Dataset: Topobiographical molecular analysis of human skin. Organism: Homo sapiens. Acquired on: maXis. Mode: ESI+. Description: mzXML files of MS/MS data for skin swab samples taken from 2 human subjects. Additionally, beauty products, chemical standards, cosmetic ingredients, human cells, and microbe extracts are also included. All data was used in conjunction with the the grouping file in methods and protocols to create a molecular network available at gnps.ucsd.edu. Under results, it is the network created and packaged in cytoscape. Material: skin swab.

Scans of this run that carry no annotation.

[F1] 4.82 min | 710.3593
113.058 14
122.079 8
127.076 14
137.056 11
155.070 61
156.071 18
220.093 9
274.148 9
288.286 29
351.217 9
365.133 100
366.142 22
367.141 10
395.254 11
443.499 9
473.742 12
616.613 10
685.905 9
693.336 74
694.342 24
707.462 10
710.363 67

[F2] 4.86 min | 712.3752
100.052 19
101.056 23
111.042 27
127.075 28
129.089 40
155.069 100
217.109 38
261.132 25
263.151 34
355.168 27
366.139 24
417.202 35
433.204 87
434.211 53
455.224 24
479.251 24
633.320 21
650.305 37
695.345 37
696.354 28
709.386 37
712.374 74

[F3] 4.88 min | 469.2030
121.101 7
133.100 8
145.099 7
147.117 12
149.060 7
155.101 7
169.108 8
181.093 7
188.126 7
208.177 9
221.119 7
268.141 8
295.187 16
318.169 7
354.129 8
409.184 8
410.189 8
410.222 7
417.271 9
435.273 12
467.259 13
469.204 100

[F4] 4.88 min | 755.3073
91.056 9
131.085 12
141.068 10
147.079 12
154.960 9
167.085 10
184.081 9
195.113 11
196.128 8
209.142 11
217.112 8
221.125 9
351.716 8
359.224 8
365.135 12
395.178 11
399.243 8
752.473 8
753.102 8
753.406 9
753.458 9
755.307 100

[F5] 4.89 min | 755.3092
95.053 10
118.075 7
135.081 11
165.070 9
195.114 16
235.157 9
253.159 8
254.152 7
306.936 8
365.130 11
395.198 9
398.263 9
413.230 9
453.257 8
530.640 8
561.655 8
594.224 8
717.363 9
727.243 9
752.349 10
753.444 9
755.309 100

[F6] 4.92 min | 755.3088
123.081 13
131.085 10
133.102 9
143.082 8
149.031 8
155.081 10
169.102 10
187.113 8
195.116 23
195.144 8
219.142 11
291.166 8
313.181 11
373.201 8
395.175 8
455.198 9
465.478 9
525.297 9
739.425 11
751.374 10
753.408 9
755.308 100

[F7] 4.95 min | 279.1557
93.070 7
95.084 6
107.085 6
118.077 7
120.086 6
123.045 5
149.135 6
155.066 6
165.096 6
175.157 6
181.120 6
187.148 9
195.099 7
203.174 6
205.182 6
241.195 6
244.750 6
254.106 6
263.189 6
273.155 7
277.173 18
279.156 100

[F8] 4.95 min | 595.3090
93.068 5
105.072 6
109.099 5
163.079 9
251.117 6
279.154 7
289.171 7
295.145 7
303.182 6
306.135 6
323.220 8
337.103 13
338.107 8
338.707 6
365.130 6
407.246 8
489.236 6
545.369 7
557.322 5
592.308 8
593.331 12
595.309 100

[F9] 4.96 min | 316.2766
105.032 40
107.049 5
109.097 7
121.102 7
123.116 5
149.058 100
149.089 6
150.060 11
151.066 7
171.101 5
179.147 6
183.137 7
191.146 8
214.935 5
216.114 6
237.173 5
241.186 5
280.258 7
281.268 8
286.066 5
291.034 5
298.270 14

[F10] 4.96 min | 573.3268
95.085 18
105.071 17
125.094 14
141.113 11
227.127 36
245.141 17
261.109 24
263.125 12
307.193 13
333.206 15
337.104 52
338.113 18
365.135 38
366.135 12
369.224 28
370.223 11
385.222 23
413.217 28
521.347 14
539.365 14
540.358 15
555.313 100

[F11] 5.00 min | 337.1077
97.101 3
113.055 3
118.086 4
127.112 4
153.028 3
171.144 3
178.119 3
217.033 3
223.105 4
229.093 4
231.053 3
240.131 4
242.128 4
248.158 3
279.194 3
293.147 3
301.204 3
303.168 4
321.133 4
321.164 4
335.216 10
337.103 100

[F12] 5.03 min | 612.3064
91.055 25
105.073 35
143.103 33
149.101 23
155.067 29
173.129 24
184.085 24
193.122 31
217.107 50
229.129 27
267.157 66
270.137 24
283.239 25
327.664 24
375.205 25
431.255 25
433.207 42
579.387 25
595.352 32
609.327 33
610.339 41
612.308 100

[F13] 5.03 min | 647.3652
105.069 15
150.062 10
233.064 9
251.975 10
253.134 16
257.056 9
303.121 18
337.103 100
338.107 13
365.135 25
365.188 11
366.136 27
427.226 12
441.252 15
451.245 10
455.269 11
459.254 16
484.280 12
593.313 10
627.332 11
629.357 10
645.401 21

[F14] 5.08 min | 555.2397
117.071 10
119.085 11
121.104 9
131.086 9
143.108 9
171.113 7
199.136 6
227.126 10
228.130 7
231.141 6
245.070 7
286.056 6
295.187 8
495.238 11
501.309 8
519.325 12
529.669 7
536.329 6
538.338 7
553.218 6
553.303 10
555.240 100

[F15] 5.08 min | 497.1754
137.092 4
144.090 4
179.105 4
183.096 6
227.129 8
247.141 4
253.144 5
261.110 12
272.118 4
295.184 5
327.653 4
343.178 4
346.090 4
348.109 4
463.216 4
463.304 5
463.366 4
464.107 4
477.273 4
479.253 5
479.288 4
497.178 100

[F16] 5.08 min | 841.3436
117.071 22
131.084 14
132.105 11
135.081 10
151.069 12
167.085 13
169.106 10
199.113 13
203.111 13
221.131 19
222.134 9
347.212 11
487.949 10
519.252 11
525.311 10
541.250 12
601.252 13
635.932 10
639.290 13
795.182 10
839.418 11
841.346 100

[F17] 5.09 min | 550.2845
105.072 10
107.088 11
122.082 12
129.070 11
131.088 18
132.089 16
145.100 30
149.094 10
162.101 10
173.131 29
174.135 17
233.155 100
234.156 17
293.173 10
337.105 38
353.201 12
435.273 11
473.238 49
475.249 19
495.324 13
515.262 12
531.285 13

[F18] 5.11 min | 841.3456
93.071 6
115.055 7
119.085 11
129.074 8
131.060 7
135.087 6
143.084 17
145.103 9
155.079 7
157.102 9
168.112 7
191.102 6
208.134 7
221.134 14
279.171 12
301.094 9
481.220 7
487.110 7
548.153 6
837.412 9
839.395 7
841.345 100

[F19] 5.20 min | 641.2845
107.085 11
125.092 19
151.118 11
163.074 11
171.120 17
173.142 11
209.050 15
227.058 23
227.126 13
228.128 16
236.155 12
245.069 51
263.079 24
285.103 15
305.137 11
435.227 11
482.248 12
605.374 13
637.356 13
639.343 25
639.392 21
641.287 100

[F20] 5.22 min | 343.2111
105.032 69
108.055 5
109.064 5
109.099 9
121.104 5
155.096 5
163.075 100
164.079 26
173.116 6
183.134 6
193.188 5
209.151 6
225.223 6
256.126 6
278.280 14
291.198 5
298.221 5
308.292 44
309.291 6
323.238 5
324.147 5
335.101 5

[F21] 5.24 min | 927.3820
119.086 9
121.062 13
161.092 9
173.095 8
183.110 7
191.083 8
195.113 9
247.151 9
305.194 8
365.211 7
366.211 10
507.232 14
508.238 9
567.242 7
568.258 7
613.290 7
627.280 9
678.987 9
687.301 11
923.008 11
923.433 7
927.385 100

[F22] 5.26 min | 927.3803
123.078 10
131.082 10
141.058 8
145.095 10
147.080 10
177.095 10
179.085 7
203.085 8
222.138 9
247.147 9
366.212 9
425.226 8
507.235 11
547.287 8
567.251 13
678.982 12
687.303 13
726.350 9
923.021 14
923.418 9
924.007 11
927.384 100

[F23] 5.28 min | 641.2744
95.082 10
105.069 7
116.066 7
120.088 7
131.084 17
143.083 11
149.095 11
151.076 8
157.100 8
159.077 10
169.107 7
171.124 9
199.147 8
290.149 7
337.106 8
435.239 7
457.229 7
585.373 10
624.342 8
638.370 8
639.355 8
641.274 100

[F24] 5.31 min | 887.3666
91.053 30
125.065 30
131.085 33
155.070 46
173.076 57
217.106 39
225.073 30
247.107 30
306.184 31
316.309 45
359.986 32
468.882 36
601.237 37
633.793 34
651.376 47
746.867 34
759.351 33
866.397 48
883.427 100
883.521 30
884.446 52
885.437 39

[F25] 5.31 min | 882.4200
91.056 21
111.044 29
155.070 100
173.079 46
181.098 18
217.107 43
217.149 19
243.144 18
245.136 23
297.072 18
303.192 19
316.322 20
359.722 18
415.216 20
523.310 18
525.605 19
602.101 21
722.634 19
865.413 50
866.409 33
880.448 25
880.548 21

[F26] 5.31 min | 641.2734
117.071 12
119.085 15
143.080 12
158.104 9
252.284 9
263.183 10
264.268 9
282.278 29
283.283 21
300.289 26
301.288 12
397.158 10
431.230 9
467.746 11
609.320 13
621.359 10
621.393 12
638.313 11
638.403 16
639.339 13
639.506 9
641.279 100

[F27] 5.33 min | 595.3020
109.066 10
120.082 10
125.097 26
137.097 11
169.103 11
219.100 11
227.129 20
245.140 16
283.148 10
287.164 11
291.178 11
427.251 11
463.755 10
539.328 10
558.336 11
559.355 12
561.346 14
577.383 12
592.323 11
592.360 11
593.329 27
595.310 100

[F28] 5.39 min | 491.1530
105.033 14
149.059 17
267.051 4
334.096 100
335.098 9
371.079 7
475.106 13
476.107 6

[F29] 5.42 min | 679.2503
149.062 6
337.102 56
338.106 14
365.134 100
366.138 27

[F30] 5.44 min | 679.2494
337.104 64
338.102 13
365.135 100
366.137 26
367.139 7
473.291 4
677.391 6

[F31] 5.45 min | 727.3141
112.083 5
121.097 9
129.068 8
137.096 5
141.065 7
149.091 8
169.099 8
225.163 18
286.186 8
287.116 7
331.190 5
337.101 8
401.889 6
411.232 49
412.236 9
415.229 10
447.284 5
567.337 7
646.310 8
724.350 8
725.417 7
727.313 100

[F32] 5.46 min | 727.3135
91.054 7
117.072 8
122.084 9
125.098 5
127.114 9
128.062 7
131.084 11
133.101 7
143.084 5
150.086 5
219.135 7
225.162 9
411.232 5
427.210 6
586.280 5
646.322 6
661.384 5
677.399 6
709.388 6
724.386 5
724.467 7
727.314 100

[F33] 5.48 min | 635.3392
122.081 10
133.107 9
141.089 8
163.115 13
189.161 8
227.063 9
227.120 12
245.067 9
261.148 8
289.149 12
319.219 23
321.134 10
337.103 48
338.108 17
365.131 52
366.138 9
370.165 11
426.240 10
450.240 10
604.386 11
633.351 20
635.338 100

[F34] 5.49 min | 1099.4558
157.101 9
167.084 8
193.098 10
195.115 11
221.134 12
266.162 9
300.177 9
357.221 9
417.242 10
418.237 9
679.310 11
739.329 20
799.346 19
801.354 8
859.373 15
860.403 10
919.391 20
920.392 8
979.442 9
1095.501 14
1096.517 14
1099.454 100

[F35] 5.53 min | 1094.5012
206.107 11
207.119 15
209.129 13
217.100 12
219.136 13
221.131 13
231.118 25
245.138 19
259.150 11
263.145 14
273.170 11
274.168 14
357.224 39
417.239 19
477.254 17
559.259 13
919.383 29
920.400 12
957.431 12
979.419 16
1017.454 32
1094.501 100

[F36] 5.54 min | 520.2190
105.033 39
105.071 6
149.059 100
150.064 10
163.071 9
193.086 17
261.123 6
277.152 6
293.100 58
294.104 11
317.173 10
331.240 6
337.122 25
338.131 8
353.239 7
369.233 7
419.320 7
487.335 9
504.186 7
517.306 12
518.358 9
520.221 11

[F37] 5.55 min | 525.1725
91.058 15
95.053 10
107.086 9
109.067 10
125.093 9
141.969 10
145.108 9
157.085 10
162.118 10
163.155 10
165.090 12
181.004 9
183.100 10
263.206 10
345.243 10
377.720 10
391.282 11
491.291 11
505.358 10
522.313 14
523.316 27
525.172 100

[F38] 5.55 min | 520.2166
105.033 53
117.088 11
149.058 100
163.072 30
183.101 11
184.071 54
193.082 23
219.085 11
227.131 10
253.102 11
293.098 38
314.180 10
334.097 11
334.243 18
337.121 18
338.268 10
351.179 13
363.710 10
468.322 13
487.332 14
517.325 14
518.315 15

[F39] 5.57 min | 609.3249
96.097 7
125.095 10
136.083 6
155.086 7
169.100 6
211.118 6
219.099 6
227.132 9
267.158 9
283.156 8
315.200 6
337.098 9
365.131 7
518.396 6
531.303 7
540.282 6
573.375 7
575.349 9
607.299 10
607.346 21
607.399 11
609.324 100

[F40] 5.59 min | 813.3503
121.100 9
127.076 5
130.073 7
131.086 6
143.082 16
167.109 5
171.116 7
181.098 10
209.129 7
215.110 5
227.126 8
251.178 9
293.205 5
311.202 6
340.099 5
389.193 5
451.942 5
453.218 6
514.321 5
651.051 6
809.393 7
813.350 100

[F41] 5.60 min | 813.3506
93.067 11
105.066 8
117.068 14
121.066 12
129.070 9
145.101 12
171.113 9
199.113 10
209.130 11
210.131 10
221.129 10
251.178 9
311.198 10
573.265 9
633.278 11
634.291 8
732.367 9
733.351 11
797.432 12
809.397 9
811.468 8
813.357 100

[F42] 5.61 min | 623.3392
111.121 10
119.086 9
169.080 9
267.045 11
275.239 9
289.158 10
293.209 12
317.708 9
337.100 12
365.133 27
366.139 11
417.229 12
434.324 9
463.118 15
465.731 10
470.264 10
484.241 10
541.251 10
589.411 10
605.346 10
621.394 14
623.342 100

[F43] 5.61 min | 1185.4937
125.096 11
133.097 10
143.090 11
181.096 11
385.212 14
443.256 12
504.284 10
765.348 16
825.361 17
885.386 15
886.387 11
945.410 17
946.415 10
1005.438 18
1006.439 16
1065.456 26
1066.449 14
1125.465 12
1126.475 14
1181.542 12
1182.547 16
1185.493 100

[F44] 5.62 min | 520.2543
91.055 9
99.080 8
105.033 38
117.090 14
119.090 9
127.117 9
149.025 15
163.073 100
164.077 32
207.064 18
213.114 11
217.097 8
221.119 18
222.121 14
245.137 8
254.179 8
259.177 8
260.135 9
279.165 10
323.147 12
369.119 16
503.232 10

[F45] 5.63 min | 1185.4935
118.070 9
128.062 10
181.098 13
225.130 10
325.195 10
503.279 12
765.347 9
825.369 10
826.366 12
885.391 23
945.403 16
946.413 12
1005.432 26
1007.453 10
1065.444 39
1066.448 12
1125.474 12
1126.459 22
1127.494 10
1181.544 20
1182.552 18
1185.492 100

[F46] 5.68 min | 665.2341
133.827 6
165.091 7
212.123 6
223.093 7
293.086 7
297.178 6
301.166 8
323.206 6
337.102 56
338.107 18
351.119 100
352.118 25
353.127 8
365.140 10
369.229 7
370.951 7
453.211 7
458.232 8
473.318 7
536.781 7
661.390 8
663.337 8

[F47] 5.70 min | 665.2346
185.133 4
317.956 4
337.104 58
338.107 11
351.120 100
352.123 21
353.121 6
366.133 8
647.364 4
663.323 6
663.422 5

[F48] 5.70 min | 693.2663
153.089 6
163.076 5
188.123 5
193.841 4
293.202 5
351.119 66
352.128 7
365.135 100
366.140 25
367.140 6
370.740 4
675.418 4
689.349 4
691.387 5
691.431 8

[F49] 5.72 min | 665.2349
105.071 5
107.086 9
109.065 5
147.120 6
163.072 8
203.117 5
236.140 6
249.168 5
277.159 5
292.185 5
299.076 5
337.104 69
338.106 30
344.081 6
351.119 100
352.121 19
363.214 6
365.142 5
409.220 5
501.409 5
631.367 7
663.394 11

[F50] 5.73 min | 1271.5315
107.047 11
129.069 15
195.119 11
234.137 10
469.275 12
529.309 11
791.364 15
911.393 15
912.406 10
971.403 12
1032.445 10
1091.472 17
1092.475 16
1151.481 28
1152.493 26
1153.509 11
1211.517 21
1212.508 20
1213.502 9
1267.574 18
1268.580 13
1271.534 100

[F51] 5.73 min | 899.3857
107.086 8
117.064 7
129.071 9
182.102 6
183.113 8
195.116 6
197.135 6
207.118 7
215.104 6
277.194 6
278.222 6
337.208 9
479.238 12
539.264 8
599.274 9
818.389 8
819.394 7
894.874 6
895.444 6
896.448 10
897.505 6
899.388 100

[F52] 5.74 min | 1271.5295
121.062 9
194.102 10
219.112 10
225.126 10
245.139 8
529.286 14
792.355 9
911.401 9
1031.435 15
1032.445 10
1033.470 13
1091.468 23
1092.467 12
1151.491 27
1152.491 25
1154.513 9
1211.517 24
1212.503 11
1266.568 10
1268.582 9
1269.598 9
1271.530 100

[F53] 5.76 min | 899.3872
96.089 9
117.066 10
125.103 10
169.099 20
179.084 12
208.126 15
211.106 9
227.054 13
277.192 23
278.194 11
338.229 15
357.158 10
366.111 9
397.232 14
479.250 11
561.315 9
595.591 9
749.799 9
819.407 10
895.423 18
897.536 15
899.387 100

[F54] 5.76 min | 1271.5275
141.069 9
195.118 9
219.119 9
264.149 8
852.349 9
852.403 9
971.426 20
1031.455 15
1032.453 15
1091.468 37
1092.469 12
1093.498 9
1151.486 22
1152.503 12
1211.501 25
1212.516 17
1213.518 14
1266.561 11
1267.577 23
1268.594 12
1269.565 10
1271.528 100

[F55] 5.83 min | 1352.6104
193.097 27
219.123 29
223.146 31
246.140 36
247.150 34
375.191 25
381.229 30
477.283 28
495.287 29
555.314 37
675.361 26
676.372 29
997.451 32
1057.453 33
1117.482 36
1177.504 37
1178.518 30
1237.513 37
1238.539 29
1297.544 78
1298.544 25
1352.599 100

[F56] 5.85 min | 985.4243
91.053 9
128.063 10
129.071 10
154.077 10
169.104 10
171.115 10
179.081 10
193.102 9
195.117 11
207.115 11
217.121 10
233.137 10
303.204 17
363.233 13
364.230 9
505.255 19
604.315 10
625.299 16
671.442 13
805.366 16
903.423 10
985.423 100

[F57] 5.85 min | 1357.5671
249.133 11
257.132 8
305.196 8
368.214 7
495.282 9
937.428 8
998.455 7
1057.456 13
1117.458 7
1118.487 17
1177.518 14
1178.516 20
1179.488 7
1237.534 23
1238.537 18
1297.548 47
1298.534 14
1299.534 14
1353.597 15
1354.612 15
1355.611 9
1357.569 100

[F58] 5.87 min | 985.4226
105.067 8
117.070 8
121.104 11
129.115 8
141.067 10
143.106 8
145.099 14
147.123 9
179.079 10
207.116 8
248.152 9
267.168 9
277.185 7
383.305 7
435.310 7
625.303 8
685.313 8
745.342 10
805.369 9
904.426 10
982.480 12
985.426 100

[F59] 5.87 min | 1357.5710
138.066 7
270.139 10
309.164 9
337.194 8
505.240 7
616.331 9
617.358 7
675.354 9
676.360 7
1117.473 9
1118.480 11
1119.470 9
1177.511 17
1178.526 21
1237.533 18
1238.526 14
1297.559 25
1298.552 8
1352.629 7
1353.622 15
1354.603 13
1357.560 100

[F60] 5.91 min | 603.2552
105.030 7
109.105 7
182.119 7
210.121 6
227.127 13
234.131 7
240.057 7
261.109 57
262.111 16
265.145 11
278.216 7
279.162 7
309.130 7
362.118 7
365.136 100
365.201 9
366.139 18
369.111 8
425.236 8
435.236 7
569.328 9
570.337 8

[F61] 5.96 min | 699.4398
91.053 10
105.033 20
125.096 10
163.075 43
163.115 9
184.104 9
189.114 10
225.186 9
227.139 9
343.150 16
367.242 9
447.284 10
513.321 18
521.229 9
537.762 10
553.356 11
558.263 9
663.432 12
665.435 10
680.444 9
696.418 15
699.441 100

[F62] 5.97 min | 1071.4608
117.069 12
183.123 11
221.134 10
233.113 8
235.150 9
329.226 15
389.252 8
390.254 8
449.274 9
531.272 13
581.374 10
591.281 12
651.312 9
711.330 10
712.348 9
771.352 8
831.373 13
891.393 14
892.393 10
1066.509 11
1067.520 10
1071.462 100

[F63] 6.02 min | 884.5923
95.047 10
105.071 10
107.088 11
121.062 17
151.081 11
157.088 11
177.128 11
233.187 28
257.161 11
389.232 10
427.247 14
475.248 10
517.278 14
534.636 10
636.031 10
643.383 11
866.249 11
867.551 17
868.582 14
879.382 10
881.513 10
884.591 100
